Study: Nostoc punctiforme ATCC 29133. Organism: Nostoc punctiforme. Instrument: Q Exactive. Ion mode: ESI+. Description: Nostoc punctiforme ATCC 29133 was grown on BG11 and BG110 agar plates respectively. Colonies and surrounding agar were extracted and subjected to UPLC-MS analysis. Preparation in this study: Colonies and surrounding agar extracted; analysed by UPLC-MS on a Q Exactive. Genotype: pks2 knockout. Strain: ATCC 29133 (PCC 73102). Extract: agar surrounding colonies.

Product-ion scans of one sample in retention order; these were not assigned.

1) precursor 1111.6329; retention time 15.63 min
top: 1111.6339
mid: 833.4094 / 834.4141 / 857.4093
low: 523.1606 / 773.5172 / 858.4139

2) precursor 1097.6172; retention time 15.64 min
top: 1097.6188
mid: 819.3939 / 820.4000
low: 773.5068 / 821.3935 / 843.3944 / 844.3998 / 935.5630

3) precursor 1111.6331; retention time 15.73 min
top: 1111.6342
mid: 833.4102 / 834.4130 / 857.4106
low: 523.1613 / 773.5170 / 774.5229 / 858.4156

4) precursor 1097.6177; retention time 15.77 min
top: 1097.6185
mid: 819.3951 / 820.3978 / 843.3959
low: 92.0387 / 339.1530 / 588.0672 / 773.5152 / 844.3993 / 935.5688 / 936.5694

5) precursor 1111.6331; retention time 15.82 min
top: 1111.6345
mid: 833.4097 / 834.4141 / 857.4111
low: 773.5160 / 831.4075 / 858.4160

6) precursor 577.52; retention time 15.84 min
top: 83.0858 / 97.1013 / 111.1167
high: 57.0705 / 69.0704 / 71.0496 / 71.0860 / 81.0702 / 95.0857 / 109.1011 / 123.1166 / 125.1322 / 137.1320 / 379.3918

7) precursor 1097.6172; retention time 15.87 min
top: 1097.6187
mid: 819.3939 / 820.3974 / 843.3983
low: 92.0395 / 509.1485 / 844.3968 / 935.5650 / 936.5755

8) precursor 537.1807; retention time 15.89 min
top: 406.1234
high: 229.0453 / 407.1262
mid: 104.1069 / 184.0727 / 201.0508 / 219.1119 / 275.1377 / 459.2034
low: 241.0995 / 362.0970 / 372.1351 / 388.1122 / 408.1234

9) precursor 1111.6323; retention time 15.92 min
top: 1111.6338
mid: 833.4103 / 834.4119 / 857.4112
low: 362.8962 / 523.1565 / 599.4454 / 600.4515 / 773.5126 / 858.4114

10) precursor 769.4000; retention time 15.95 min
top: 599.4462
high: 600.4496
mid: 187.0571 / 195.0020
low: 107.9665 / 115.0863 / 577.5130 / 578.5212 / 601.4537 / 605.3942 / 606.3942

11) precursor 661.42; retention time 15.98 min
top: 453.3590 / 471.3705 / 615.4113
high: 451.3432 / 454.3618 / 469.3557 / 472.3756 / 555.3912 / 597.4023 / 616.4154
mid: 407.3181 / 425.3285 / 494.3869 / 599.4487

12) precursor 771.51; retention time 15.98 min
top: 195.0022 / 599.4449 / 600.4492
high: 601.4523
mid: 577.5175 / 578.5235
low: 95.0857 / 115.0863 / 176.9920 / 187.0571 / 196.0051 / 602.4557 / 606.3939 / 771.5022

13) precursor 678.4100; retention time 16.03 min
top: 453.3650 / 471.3694 / 615.4115 / 678.4075
high: 184.0726 / 337.2021 / 407.3145 / 451.3518 / 454.3670 / 467.3007 / 472.3737 / 555.3903 / 597.4025 / 616.4171

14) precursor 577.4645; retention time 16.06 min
top: 83.0858 / 97.1013 / 111.1167
high: 57.0705 / 69.0703 / 71.0496 / 71.0860 / 81.0702 / 95.0857 / 109.1011 / 123.1166 / 125.1322 / 137.1320 / 379.3915

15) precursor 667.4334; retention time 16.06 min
top: 599.4467
high: 600.4501
mid: 621.4279
low: 601.4526 / 622.4302

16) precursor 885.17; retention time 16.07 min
top: 596.4382 / 596.9397
high: 515.4121 / 515.9139 / 578.4276 / 597.4411
mid: 308.2090 / 308.7104 / 328.7222 / 516.4152 / 578.9291 / 579.4301 / 597.9418 / 598.4385

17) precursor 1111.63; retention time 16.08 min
top: 1111.6335
mid: 833.4098 / 834.4109 / 857.4092
low: 523.1628 / 599.4467 / 600.4477 / 773.5135 / 858.4151 / 859.4214

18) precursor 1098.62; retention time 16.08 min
top: 1098.6216
high: 819.3961
mid: 104.1073 / 184.0723 / 522.3566 / 599.4468 / 600.4480 / 820.4022 / 843.3941 / 844.4036
low: 504.3483 / 773.5129 / 821.4046 / 935.5829

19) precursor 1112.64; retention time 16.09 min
top: 1112.6364
high: 833.4096
mid: 599.4453 / 834.4138 / 857.4102
low: 92.0384 / 523.1602 / 600.4492 / 773.5107 / 835.4121 / 858.4068 / 859.4136

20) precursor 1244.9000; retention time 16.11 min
top: 599.4468
high: 600.4500 / 621.4283
mid: 601.4531 / 622.4320
low: 623.4320 / 669.4158

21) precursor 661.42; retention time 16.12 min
top: 453.3592 / 615.4111
high: 451.3432 / 454.3626 / 471.3692 / 472.3739 / 494.3861 / 555.3903 / 597.4024 / 616.4152
mid: 407.3173 / 425.3291 / 452.3471 / 599.4507

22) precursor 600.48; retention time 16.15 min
top: 599.4464
high: 600.4498

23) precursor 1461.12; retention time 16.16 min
top: 596.4381 / 596.9396
high: 515.4122 / 597.4407
mid: 308.2090 / 328.7223 / 515.9136 / 578.4279 / 578.9294
low: 308.7104 / 434.3855 / 516.4151 / 579.4316 / 597.9410

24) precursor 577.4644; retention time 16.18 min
top: 83.0858 / 97.1013 / 111.1167
high: 57.0705 / 69.0704 / 71.0496 / 71.0860 / 81.0702 / 95.0857 / 109.1011 / 123.1165 / 125.1322 / 137.1320 / 379.3915

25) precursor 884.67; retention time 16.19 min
top: 308.2092 / 515.4124 / 596.4382 / 596.9400
high: 308.7107 / 317.2146 / 328.7225 / 515.9139 / 516.4155 / 578.4274 / 578.9293 / 597.4417
mid: 329.2242 / 434.3855

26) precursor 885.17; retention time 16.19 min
top: 308.2090 / 515.4120 / 596.4380 / 596.9398
high: 308.7108 / 317.2143 / 328.7222 / 515.9139 / 516.4158 / 578.4278 / 578.9295 / 597.4413
mid: 329.2238 / 434.3857

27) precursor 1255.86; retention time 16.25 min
top: 678.4075
high: 615.4115 / 616.4144 / 679.4117
mid: 453.3191 / 453.3647 / 467.3002 / 469.3125 / 471.3696 / 511.3275 / 599.4504 / 631.3684 / 677.4246 / 680.4119

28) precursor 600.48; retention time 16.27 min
top: 437.3951

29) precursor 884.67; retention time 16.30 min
top: 596.4384 / 596.9398
high: 515.4124 / 515.9139 / 578.4280 / 597.4412
mid: 308.2091 / 308.7109 / 328.7225 / 516.4153 / 578.9295 / 579.4312 / 597.9415
low: 434.3855

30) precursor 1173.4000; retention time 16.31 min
top: 596.4384 / 597.4323
high: 515.4124 / 596.9401 / 598.4346 / 599.4461
mid: 97.1013 / 308.2090 / 379.3916 / 380.3950 / 515.9141 / 578.4280 / 578.9296 / 600.4491

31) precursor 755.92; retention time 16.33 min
top: 195.0021
high: 139.0263 / 563.4987
mid: 92.0469 / 180.0525 / 206.0176 / 600.4502 / 601.4527 / 613.4054
low: 120.9660 / 389.2628 / 585.4827 / 599.4441 / 614.3997

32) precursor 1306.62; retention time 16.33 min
top: 683.3997
high: 589.5148 / 599.4454 / 600.4490 / 637.3920 / 655.4018 / 656.4048 / 684.4042
mid: 92.0388 / 638.3929 / 660.4337 / 685.4075 / 727.5403 / 1135.9021

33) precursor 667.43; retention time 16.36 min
top: 599.4464
high: 600.4497
mid: 621.4280
low: 497.3054 / 601.4525 / 622.4310

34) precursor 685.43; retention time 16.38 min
top: 599.4463
high: 600.4496
mid: 601.4526

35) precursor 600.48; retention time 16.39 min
top: 437.3952 / 598.4349

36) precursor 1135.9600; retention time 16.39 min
top: 599.4459
high: 299.2574 / 600.4502
mid: 111.1171 / 111.9128 / 121.9329 / 235.8376 / 248.1056 / 476.1248 / 921.8998

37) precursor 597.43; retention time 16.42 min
top: 597.4311
mid: 308.2089
low: 308.7113 / 317.2133 / 435.3765 / 437.3947 / 515.4141

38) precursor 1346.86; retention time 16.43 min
top: 599.4461
high: 600.4495
mid: 195.0021 / 601.4525
low: 577.5154 / 597.4307 / 598.4351 / 771.5105

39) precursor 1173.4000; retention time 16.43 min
top: 597.4310
high: 598.4342 / 599.4457
mid: 596.4382 / 600.4492
low: 308.2093 / 379.3916 / 515.4118 / 515.9138 / 596.9424

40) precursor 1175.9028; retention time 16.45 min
top: 599.4464
high: 600.4497
mid: 597.4313 / 598.4352
low: 601.4529

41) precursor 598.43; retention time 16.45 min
top: 598.4352
mid: 437.3915
low: 57.0817 / 308.2092 / 308.7107 / 336.3459 / 407.8580 / 435.3766

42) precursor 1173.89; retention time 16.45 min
top: 597.4309 / 599.4459
high: 598.4343
mid: 600.4487
low: 515.4113 / 596.4385 / 596.9422

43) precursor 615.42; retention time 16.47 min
top: 613.4635
low: 59.0610 / 81.0704 / 89.0601 / 95.0857 / 109.1015 / 133.0856 / 437.3962 / 475.3399 / 485.3006

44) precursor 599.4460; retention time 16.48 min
top: 599.4462
mid: 597.4312

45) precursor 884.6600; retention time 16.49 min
top: 308.2089 / 515.4108 / 596.4373 / 596.9392
high: 308.7106 / 317.2144 / 328.7219 / 514.4041 / 514.9061 / 515.9134 / 578.4276 / 595.4297 / 595.9321 / 597.4401

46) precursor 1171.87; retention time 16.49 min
top: 597.4305
high: 598.4335
mid: 596.4376 / 599.4449
low: 97.1012 / 111.1166 / 379.3912 / 380.3949 / 395.3861 / 514.4041 / 515.4106 / 595.4301 / 595.9333 / 596.9432

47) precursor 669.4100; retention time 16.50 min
top: 599.4462 / 600.4495 / 669.4159
high: 497.3060 / 601.4526
mid: 413.1757 / 498.3090 / 621.4282 / 622.4303
low: 195.0955 / 313.2730 / 507.3579 / 602.4561 / 623.4362

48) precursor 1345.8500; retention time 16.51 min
top: 599.4461
high: 597.4312 / 600.4496
mid: 598.4348
low: 195.0020 / 601.4527

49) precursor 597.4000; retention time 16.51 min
top: 435.3797
high: 308.2092

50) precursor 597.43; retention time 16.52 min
top: 597.4305
low: 92.0463 / 435.3788 / 437.3932

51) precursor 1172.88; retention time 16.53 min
top: 597.4308
high: 598.4342 / 599.4452
low: 596.4368 / 600.4478

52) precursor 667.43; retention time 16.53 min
top: 599.4460
high: 597.4309 / 600.4495
mid: 598.4345 / 621.4279
low: 104.9904 / 165.0126 / 497.3062 / 601.4533 / 622.4324

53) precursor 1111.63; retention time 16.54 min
top: 1111.6337
mid: 833.4096 / 834.4141 / 857.4084
low: 495.2918 / 523.1609 / 597.4344 / 599.4464 / 600.4537 / 773.5116 / 774.5141 / 831.3931 / 858.4101

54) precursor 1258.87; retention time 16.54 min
top: 597.4308 / 599.4456
high: 598.4341
mid: 600.4489

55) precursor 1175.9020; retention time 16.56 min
top: 597.4310 / 599.4457
high: 598.4344 / 600.4494
low: 601.4533

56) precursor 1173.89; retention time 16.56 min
top: 597.4310
high: 598.4344 / 599.4456
mid: 600.4495

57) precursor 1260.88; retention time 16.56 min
top: 599.4456
high: 597.4310 / 598.4344 / 600.4493
low: 601.4521

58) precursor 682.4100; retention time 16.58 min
top: 597.4308
high: 598.4343 / 599.4457
low: 682.4178

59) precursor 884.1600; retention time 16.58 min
top: 307.2015 / 308.2089 / 514.4039 / 595.4301 / 595.9321 / 596.4367
high: 327.7150 / 328.7227 / 513.3964 / 514.9060 / 515.4106 / 594.4235 / 596.9383 / 597.4348

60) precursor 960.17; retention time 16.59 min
top: 597.4326 / 599.4487
high: 598.4317 / 600.4487
mid: 95.0854 / 101.0043 / 111.1163 / 217.1035 / 301.2699 / 383.2147 / 385.1803 / 395.3852 / 471.0640 / 939.1468
